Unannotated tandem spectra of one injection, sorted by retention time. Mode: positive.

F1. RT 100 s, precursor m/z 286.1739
[188.0718   100; 146.0623   60; 144.0829   28; 159.0937   22; 118.0683   21; 130.0892   21; 130.0681   15; 147.0675   13; 124.0775   12; 189.0704   11]

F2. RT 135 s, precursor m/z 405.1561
[176.0708   100; 158.0628   79; 127.0363   36; 302.0942   32; 130.0668   18; 177.0716   14; 204.0802   13; 203.0844   11; 150.0420   10; 259.0594   10]

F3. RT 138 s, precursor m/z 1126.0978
[205.0965   100; 188.0718   76; 922.0062   12; 206.0997   12; 189.0769   8; 146.0642   3; 187.9797   2]

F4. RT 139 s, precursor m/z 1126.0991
[205.0974   100; 188.0700   80; 922.0129   17; 189.0726   9; 206.1025   6; 146.0619   4; 923.0145   2]

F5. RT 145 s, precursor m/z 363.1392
[304.0906   100; 278.1123   29; 86.0414   25; 260.0995   21; 305.0991   21; 110.0751   19; 150.0579   18; 84.0874   14; 200.1307   13; 231.0751   13]

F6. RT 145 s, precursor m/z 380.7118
[252.0716   100; 173.0937   53; 145.0993   53; 329.1425   41; 201.0882   33; 147.1138   29; 155.0825   29; 258.1076   28; 130.0882   24; 100.0806   19]

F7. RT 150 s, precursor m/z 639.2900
[375.2118   100; 487.2043   68; 343.1929   34; 475.2442   32; 272.1610   23; 299.1226   21; 317.1352   20; 254.1488   20; 488.2042   19; 204.0982   19]

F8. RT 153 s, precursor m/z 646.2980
[501.2198   100; 389.2283   51; 475.2551   44; 343.1976   29; 272.1612   26; 204.1001   22; 502.2245   20; 476.2518   19; 254.1488   14; 196.0947   12]

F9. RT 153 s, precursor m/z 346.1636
[346.1627   100; 285.1362   92; 186.0908   24; 286.1390   21; 246.1124   16; 110.0747   14; 185.0813   14; 244.1103   14; 234.1255   13; 155.1197   11]

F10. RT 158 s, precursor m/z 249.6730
[175.1203   100; 86.1022   38; 116.0745   36; 185.0741   35; 158.0918   33; 112.0918   25; 110.0725   16; 140.0810   16; 167.1247   15; 176.1274   13]

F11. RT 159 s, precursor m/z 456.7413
[237.1343   100; 166.0635   58; 110.0754   57; 209.1408   49; 220.1098   45; 251.1492   42; 147.1163   39; 347.1921   34; 130.0893   33; 129.1045   29]

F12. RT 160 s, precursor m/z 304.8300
[110.0748   100; 237.1347   50; 166.0621   34; 84.0851   30; 129.1051   29; 130.0887   26; 223.1560   26; 258.1473   21; 178.1337   21; 209.1398   21]

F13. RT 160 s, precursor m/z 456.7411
[237.1348   100; 110.0745   74; 166.0634   64; 220.1065   48; 209.1382   43; 147.1143   38; 251.1518   35; 130.0890   31; 347.1920   28; 276.1537   25]

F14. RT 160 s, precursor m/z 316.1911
[175.1197   100; 86.1017   44; 203.1025   23; 116.0752   21; 158.0948   20; 159.0797   19; 269.1241   18; 199.1828   15; 157.1042   14; 168.0681   14]

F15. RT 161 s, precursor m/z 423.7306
[129.1052   100; 248.1594   61; 102.0591   40; 376.2524   31; 245.0755   25; 84.0846   25; 114.0589   25; 120.0826   22; 147.1134   20; 230.1496   18]

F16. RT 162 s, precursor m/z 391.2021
[230.1369   100; 257.1029   37; 212.1292   31; 120.0837   23; 307.1657   17; 214.0946   16; 231.1389   16; 84.0864   16; 110.0741   14; 170.1162   14]

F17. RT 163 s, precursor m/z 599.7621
[136.0783   100; 348.1167   46; 366.1285   33; 338.1400   16; 465.1945   15; 407.2332   15; 235.1454   12; 349.1222   12; 596.2739   12; 562.2819   11]

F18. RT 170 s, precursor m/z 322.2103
[151.1252   100; 235.1816   37; 278.2225   24; 322.2079   18; 280.1995   11; 276.2055   10; 164.1321   10; 150.1170   9; 152.1271   8; 234.1958   6]

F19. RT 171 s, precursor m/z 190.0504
[116.0532   100; 144.0472   58; 134.0636   52; 89.0433   49; 162.0557   28; 107.0533   19; 92.0547   12; 117.0596   11; 106.0686   10; 133.0555   9]

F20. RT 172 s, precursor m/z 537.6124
[208.0608   100; 453.0579   63; 162.0570   51; 190.0512   47; 471.0708   28; 209.0665   15; 173.1289   13; 330.2048   12; 440.2491   11; 282.0281   10]

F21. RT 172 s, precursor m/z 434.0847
[230.0430   100; 162.0570   67; 208.0611   62; 190.0502   35; 282.0274   13; 209.0655   11; 163.0597   9; 191.0561   7; 283.0306   2]

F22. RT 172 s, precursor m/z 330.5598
[162.0564   100; 282.0266   55; 256.0497   21; 300.0379   15; 163.0561   12; 246.0066   10; 228.0537   9; 264.0219   7; 267.1103   7; 210.0481   6]

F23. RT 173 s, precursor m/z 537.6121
[208.0609   100; 162.0597   37; 190.0502   33; 453.0628   29; 173.1304   20; 471.0746   13; 225.0760   13; 314.1189   12; 110.0705   12; 175.1137   11]

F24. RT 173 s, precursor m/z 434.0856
[230.0426   100; 208.0596   44; 162.0561   41; 190.0493   35; 282.0270   15; 209.0641   9; 163.0602   6; 225.0756   5; 191.0570   4; 353.2131   4]

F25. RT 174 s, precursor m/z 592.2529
[120.0838   100; 276.1324   81; 488.7260   37; 347.1707   34; 343.2047   18; 489.2282   18; 458.2330   18; 319.1729   16; 424.6968   16; 219.1124   15]

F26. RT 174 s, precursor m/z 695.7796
[488.7255   100; 276.1329   66; 630.2830   56; 489.2307   52; 120.0838   51; 347.1688   46; 208.0625   29; 489.7360   15; 343.2091   14; 319.1722   13]

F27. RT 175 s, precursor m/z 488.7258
[120.0844   100; 343.2077   37; 255.1450   29; 276.1349   28; 458.2359   19; 177.1018   18; 121.0875   13; 191.1184   13; 205.0979   12; 272.1730   11]

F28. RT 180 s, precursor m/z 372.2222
[175.1215   100; 359.2403   49; 246.1555   47; 115.0893   43; 229.1287   28; 143.0835   27; 243.1354   25; 215.1395   24; 201.0854   23; 226.1221   21]

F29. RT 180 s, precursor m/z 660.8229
[501.2183   100; 389.2272   73; 504.3008   59; 387.2238   34; 369.2095   23; 304.1853   21; 359.2282   17; 502.2194   17; 270.1452   13; 201.1225   13]

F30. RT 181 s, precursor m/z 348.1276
[132.0469   100; 348.1295   53; 244.1099   31; 330.1191   29; 110.0725   19; 105.0619   15; 144.0824   14; 133.0518   13; 211.0863   13; 137.0494   13]

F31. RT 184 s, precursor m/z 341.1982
[156.0775   100; 110.0749   59; 243.1313   38; 215.1419   20; 86.1020   20; 173.0929   17; 269.1594   16; 162.0586   16; 155.0833   14; 201.0886   13]

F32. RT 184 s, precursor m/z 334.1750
[289.2025   100; 274.1901   42; 263.1364   41; 188.0685   33; 120.0835   31; 146.0614   29; 290.2072   23; 86.1007   22; 236.1174   17; 291.2118   16]

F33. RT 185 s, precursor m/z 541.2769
[187.1447   100; 215.1399   26; 188.1487   14; 275.1731   11; 480.1802   9; 311.1697   8; 258.1447   7; 147.1156   7; 388.2576   6; 458.2286   6]

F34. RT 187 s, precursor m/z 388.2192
[227.1021   100; 199.1078   48; 157.1364   44; 218.1496   29; 147.1145   26; 365.2142   26; 129.1046   25; 130.0892   22; 86.1016   21; 374.1659   20]

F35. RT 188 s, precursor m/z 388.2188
[227.1019   100; 129.1057   76; 120.0845   63; 157.1357   55; 147.1176   54; 341.1094   47; 179.0703   46; 141.1060   44; 199.1075   43; 175.1177   42]

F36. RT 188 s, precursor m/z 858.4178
[344.1772   100; 858.4238   89; 515.2462   76; 404.2129   27; 387.1923   27; 211.1448   26; 497.2388   22; 480.2053   21; 498.2066   21; 386.1945   16]

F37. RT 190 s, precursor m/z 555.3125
[100.0806   100; 555.3119   78; 537.3016   78; 538.3000   33; 421.2016   32; 171.1509   30; 136.0790   23; 439.2151   21; 120.0838   21; 155.1181   20]

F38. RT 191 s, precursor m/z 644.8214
[214.1193   100; 529.2253   49; 285.1545   43; 232.1413   28; 197.0934   27; 400.1808   25; 602.3228   24; 186.0868   22; 430.1573   22; 383.1537   17]

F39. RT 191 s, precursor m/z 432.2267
[185.1657   100; 227.1033   55; 199.1071   41; 318.1754   39; 204.1341   34; 86.1011   30; 147.1151   22; 133.0897   21; 301.1497   20; 129.1060   18]

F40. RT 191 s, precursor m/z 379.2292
[243.0880   100; 377.1444   69; 199.1786   28; 175.1224   27; 129.1061   22; 86.1005   21; 243.1354   19; 244.0954   19; 185.0955   18; 262.1365   16]

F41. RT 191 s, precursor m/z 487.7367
[173.1297   100; 201.1222   42; 215.1371   37; 129.1059   25; 120.0826   20; 243.1326   19; 86.1016   18; 229.1136   18; 203.1216   16; 373.1952   15]

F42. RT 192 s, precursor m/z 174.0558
[128.0519   100; 132.0486   64; 104.0533   42; 146.0635   42; 129.0492   28; 91.0573   26; 117.0600   17; 118.0684   13; 101.0422   11; 133.0490   9]

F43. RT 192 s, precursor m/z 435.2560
[185.1653   100; 263.1370   62; 227.1021   37; 433.2750   33; 318.1749   24; 110.0758   24; 199.1099   24; 213.1601   24; 204.1314   22; 431.2590   21]

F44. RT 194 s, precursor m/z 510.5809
[136.0788   100; 488.2782   75; 175.1211   59; 417.2408   39; 304.1569   32; 110.0760   25; 146.0598   24; 380.1579   24; 365.1924   23; 287.1327   23]

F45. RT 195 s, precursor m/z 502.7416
[235.1078   100; 183.1502   66; 120.0845   29; 311.1834   28; 211.1439   26; 371.6949   19; 175.1194   18; 236.1105   16; 243.1342   14; 263.1033   13]

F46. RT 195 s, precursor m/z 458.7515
[157.1356   100; 206.1187   52; 86.1021   40; 147.1150   33; 344.1464   29; 222.1117   29; 273.1065   25; 169.1342   22; 276.1572   21; 185.1267   20]

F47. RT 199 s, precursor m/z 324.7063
[204.1343   100; 120.0834   85; 147.1162   48; 275.1729   41; 129.1073   41; 86.1012   31; 130.0883   25; 186.1243   24; 191.1174   18; 219.1135   15]

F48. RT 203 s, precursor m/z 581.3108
[215.1390   100; 563.2862   37; 243.1333   34; 397.2061   30; 326.1694   29; 379.1953   20; 308.1594   14; 173.0943   13; 197.1287   13; 225.1214   13]

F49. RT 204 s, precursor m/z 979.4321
[501.2202   100; 317.1311   53; 502.2229   32; 542.2695   28; 299.1316   24; 318.1344   13; 870.3969   13; 524.2529   11; 501.1644   9; 543.2767   9]

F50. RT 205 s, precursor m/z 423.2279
[159.0932   100; 147.1152   44; 211.1450   44; 302.1130   41; 274.1196   36; 129.1044   35; 110.0750   34; 141.0685   33; 86.1008   28; 169.0621   26]

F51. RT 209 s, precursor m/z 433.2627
[110.0755   100; 225.1611   73; 223.1560   72; 251.1518   40; 175.1204   35; 376.1869   29; 120.0845   25; 229.1533   25; 201.1234   25; 233.1607   21]

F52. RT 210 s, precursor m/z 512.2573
[206.1024   100; 146.0862   64; 259.1661   37; 188.0937   33; 229.1038   31; 187.1454   31; 152.0723   30; 159.1143   29; 155.0817   28; 120.0842   28]

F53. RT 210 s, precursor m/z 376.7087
[187.1456   100; 120.0835   15; 215.1417   11; 235.1198   10; 86.1016   10; 142.1241   9; 157.1364   9; 143.1208   5; 230.1374   5; 216.1233   4]

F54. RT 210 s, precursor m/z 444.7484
[159.0937   100; 204.1351   74; 390.2119   63; 143.0846   50; 115.0894   46; 143.1206   25; 147.1149   23; 187.1075   20; 244.1289   17; 258.1449   16]

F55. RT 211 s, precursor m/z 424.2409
[118.0899   100; 100.0800   57; 231.1707   27; 128.0736   14; 120.0853   8; 213.1579   6; 101.0849   5; 110.0767   5; 119.0907   4; 129.1054   3]

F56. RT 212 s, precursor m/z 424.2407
[118.0894   100; 100.0800   52; 231.1708   28; 120.0840   15; 128.0740   11; 136.0782   9; 86.1032   9; 129.1051   7; 213.1633   7; 259.1651   6]

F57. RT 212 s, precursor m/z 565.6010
[129.1049   100; 409.2054   36; 104.0568   34; 244.1298   33; 102.0606   31; 215.1395   27; 537.2950   25; 130.0906   25; 226.1169   24; 213.0854   24]

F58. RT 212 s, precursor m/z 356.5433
[110.0756   100; 175.1213   63; 223.1585   58; 251.1492   51; 185.1633   46; 126.0589   33; 187.1456   33; 111.0784   32; 84.0505   31; 213.1596   31]

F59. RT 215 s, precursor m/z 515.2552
[251.1216   100; 446.2585   44; 206.1001   32; 104.0574   31; 120.0840   28; 279.1177   24; 248.1597   17; 252.1204   16; 447.2584   11; 282.1466   10]

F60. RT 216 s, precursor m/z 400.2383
[120.0845   100; 143.1202   77; 185.0927   41; 173.1314   24; 157.1001   22; 171.1147   22; 255.1447   20; 201.1231   15; 272.1694   15; 175.1203   14]

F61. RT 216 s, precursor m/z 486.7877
[246.1802   100; 314.1695   92; 147.1163   91; 185.0941   75; 140.0724   54; 201.0895   53; 212.1024   53; 129.1056   47; 184.1079   47; 359.2616   45]

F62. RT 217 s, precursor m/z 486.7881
[147.1148   100; 140.0728   96; 314.1678   84; 185.0927   71; 246.1811   71; 86.1016   58; 201.0890   49; 130.0884   46; 129.1037   46; 283.1404   45]

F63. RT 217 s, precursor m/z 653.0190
[143.1198   100; 171.1141   66; 568.3395   58; 651.3506   42; 650.8383   40; 244.1648   39; 493.2038   32; 569.3474   29; 639.3845   28; 465.2119   18]

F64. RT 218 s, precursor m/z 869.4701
[683.3687   100; 570.2891   54; 666.3453   51; 684.3748   35; 553.2615   34; 869.4714   32; 571.2907   26; 542.2918   22; 655.3716   21; 667.3475   21]

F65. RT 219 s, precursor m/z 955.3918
[786.2759   100; 894.3406   95; 715.2419   55; 804.2952   49; 895.3430   42; 787.2846   42; 545.1713   40; 917.3730   40; 632.2067   37; 430.1445   36]

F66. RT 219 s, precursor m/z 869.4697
[683.3679   100; 570.2856   82; 666.3433   67; 553.2622   41; 684.3785   39; 667.3477   24; 655.3771   22; 638.3542   21; 869.4722   21; 542.2949   18]

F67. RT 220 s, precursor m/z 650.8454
[143.1197   100; 171.1146   92; 568.3428   78; 244.1648   41; 639.3872   40; 493.2029   28; 325.1861   21; 640.3845   19; 401.7058   18; 227.1045   17]

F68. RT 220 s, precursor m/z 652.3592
[171.1144   100; 143.1203   76; 568.3430   53; 244.1637   47; 493.2046   31; 639.3787   28; 358.2083   26; 401.7063   19; 569.3464   17; 345.1669   17]

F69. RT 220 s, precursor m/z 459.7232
[136.0785   100; 213.1244   78; 237.1228   75; 110.0770   65; 120.0832   41; 235.1184   35; 116.0761   31; 265.1187   30; 147.1161   30; 285.1306   26]

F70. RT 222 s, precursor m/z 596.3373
[296.1965   100; 314.2056   88; 201.1233   73; 427.2872   44; 86.1021   41; 477.2658   28; 315.2080   27; 459.2585   25; 217.1353   24; 173.1286   22]

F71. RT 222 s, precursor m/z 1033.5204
[435.1901   100; 599.3410   45; 1033.5188   31; 528.3083   25; 600.3397   19; 506.2243   19; 436.1947   16; 415.2104   14; 263.1421   11; 486.2572   9]

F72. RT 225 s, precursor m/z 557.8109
[217.1364   100; 245.1313   37; 486.2870   24; 218.1391   17; 260.1999   13; 227.1050   11; 172.1160   10; 327.2007   9; 201.0907   9; 147.1125   9]

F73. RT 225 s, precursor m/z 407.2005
[120.0833   100; 213.1607   61; 169.1354   30; 112.1167   21; 155.0825   19; 207.1135   19; 136.0775   16; 294.1808   16; 302.1510   15; 147.1151   14]

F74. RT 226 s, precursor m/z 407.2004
[120.0845   100; 213.1601   25; 207.1180   17; 155.0819   12; 129.1046   12; 162.0932   11; 110.0754   11; 169.1362   9; 351.2027   9; 147.1135   9]

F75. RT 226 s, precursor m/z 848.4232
[542.2784   100; 443.2132   33; 807.9966   31; 543.2769   21; 846.4479   14; 263.1475   14; 444.2139   14; 350.1542   11; 260.1990   10; 514.2801   10]

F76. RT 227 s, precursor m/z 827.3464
[575.1992   100; 576.2017   38; 295.0599   23; 411.1504   15; 547.2050   12; 301.1313   9; 716.8420   8; 548.2136   8; 827.3548   8; 236.1298   7]

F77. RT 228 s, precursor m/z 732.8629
[186.0890   100; 299.1721   44; 271.1768   30; 229.1225   17; 446.2379   15; 534.2447   13; 205.0923   12; 190.1145   11; 147.0776   11; 285.1599   11]

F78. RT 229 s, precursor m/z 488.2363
[166.0514   100; 138.0578   38; 122.0631   20; 108.0483   13; 126.0588   12; 120.0830   10; 295.1630   8; 148.0411   7; 488.2319   7; 217.1321   6]

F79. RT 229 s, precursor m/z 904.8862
[685.2656   100; 894.3463   57; 430.1401   50; 531.1954   42; 816.3581   37; 703.2704   35; 614.2292   34; 615.2273   30; 303.1691   27; 686.2728   25]

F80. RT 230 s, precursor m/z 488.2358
[166.0504   100; 138.0567   25; 122.0628   25; 295.1625   14; 120.0829   12; 148.0434   12; 108.0494   11; 110.0750   10; 126.0560   9; 167.0539   8]

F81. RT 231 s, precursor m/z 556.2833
[180.1035   100; 265.1516   79; 295.1646   77; 359.1947   77; 311.1749   62; 264.1204   60; 212.1292   53; 313.1772   53; 218.1027   51; 187.1449   42]

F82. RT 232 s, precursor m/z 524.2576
[218.1022   100; 331.1833   17; 219.1066   15; 190.1088   8; 200.0926   7; 245.1116   6; 313.1763   6; 117.0576   5; 147.1150   4; 129.1072   4]

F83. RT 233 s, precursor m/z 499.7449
[201.1235   100; 136.0779   18; 380.1436   16; 202.1282   13; 86.1018   9; 278.1524   8; 229.1180   8; 391.2340   8; 183.1141   7; 277.1552   7]

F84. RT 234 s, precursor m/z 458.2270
[136.0419   100; 137.0438   16; 120.0867   10; 110.0705   7; 86.1009   5; 265.1459   5; 96.0474   5; 206.1200   5; 198.0893   5; 141.1022   4]

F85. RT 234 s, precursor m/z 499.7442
[201.1238   100; 136.0780   26; 386.1802   26; 120.0849   21; 380.1420   16; 278.1500   16; 202.1231   14; 177.0982   12; 229.1557   11; 136.0408   10]

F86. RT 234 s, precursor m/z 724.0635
[199.1432   100; 171.1497   82; 172.1546   19; 182.0810   17; 258.1402   14; 358.1629   12; 421.1661   12; 722.3378   12; 314.1715   11; 303.1740   11]

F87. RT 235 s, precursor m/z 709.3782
[709.3801   100; 229.1544   20; 263.1313   18; 707.3212   15; 215.1352   15; 305.1921   15; 328.1640   15; 245.1201   14; 689.2917   13; 298.1418   12]

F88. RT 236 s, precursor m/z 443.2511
[206.1178   100; 137.0626   37; 250.1426   24; 107.0525   23; 207.1219   16; 130.1252   15; 267.1700   14; 149.0612   10; 295.1972   10; 278.1712   9]

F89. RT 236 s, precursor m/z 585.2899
[166.0518   100; 295.1630   28; 585.2938   19; 138.0571   18; 129.1070   13; 120.0833   13; 323.1593   13; 167.0530   13; 185.1636   11; 263.1399   10]

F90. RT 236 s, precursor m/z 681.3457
[203.1204   100; 231.1137   50; 530.3362   29; 417.2405   20; 460.1746   20; 175.1180   19; 232.1165   19; 204.1265   19; 180.1011   16; 399.2680   15]

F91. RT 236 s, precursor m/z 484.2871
[206.1199   100; 336.2275   25; 438.2954   22; 277.1887   22; 110.0734   18; 318.2198   16; 156.0774   16; 319.2081   15; 180.1023   13; 159.0925   12]

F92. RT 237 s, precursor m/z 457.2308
[206.1173   100; 207.1158   37; 120.0844   28; 309.1820   18; 126.0933   17; 107.0540   17; 292.1555   16; 144.1034   13; 129.1045   9; 226.1228   8]

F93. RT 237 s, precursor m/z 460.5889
[207.1130   100; 120.0836   54; 244.1652   53; 235.1082   38; 277.1169   29; 364.1472   28; 129.1052   26; 244.1290   17; 249.1207   16; 233.1629   15]

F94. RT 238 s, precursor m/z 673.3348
[344.1714   100; 673.3329   87; 548.2032   38; 553.2945   38; 343.1682   35; 469.2519   32; 549.2078   19; 345.1673   18; 511.2902   17; 116.0777   14]

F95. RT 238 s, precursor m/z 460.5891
[207.1131   100; 120.0847   62; 129.1060   39; 235.1094   38; 244.1659   34; 249.1213   23; 244.1305   21; 147.1149   20; 159.1128   18; 215.1383   18]

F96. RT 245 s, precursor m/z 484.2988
[484.3010   100; 110.0758   66; 438.2948   44; 156.0772   43; 420.2818   23; 466.2871   16; 439.2890   12; 111.0834   12; 143.1211   10; 120.0841   10]

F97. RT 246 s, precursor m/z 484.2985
[484.3004   100; 110.0753   77; 156.0783   68; 466.2857   44; 420.2853   38; 438.2946   30; 175.1224   23; 120.0842   19; 421.2933   17; 112.0941   14]

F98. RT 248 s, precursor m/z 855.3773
[603.2340   100; 439.1834   45; 604.2404   35; 323.0925   34; 575.2465   29; 315.1343   25; 440.1948   21; 605.2462   18; 279.1352   17; 324.1005   15]

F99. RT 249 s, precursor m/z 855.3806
[603.2350   100; 604.2392   33; 315.1349   29; 323.0866   27; 439.1812   25; 479.1782   21; 440.1839   16; 324.0886   13; 575.2384   12; 263.1363   12]

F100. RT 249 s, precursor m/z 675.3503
[451.1980   100; 452.2033   27; 215.1391   23; 197.1280   18; 187.1470   15; 310.2115   15; 673.3420   11; 86.1019   9; 311.2043   8; 673.2607   8]

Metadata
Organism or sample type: Mus musculus
Acquired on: maXis 4G
Material: colon
Treatment: taurocholic acid gavage
Extract: methanol-water (7:3)
Dataset: Bile acids gavage experiment
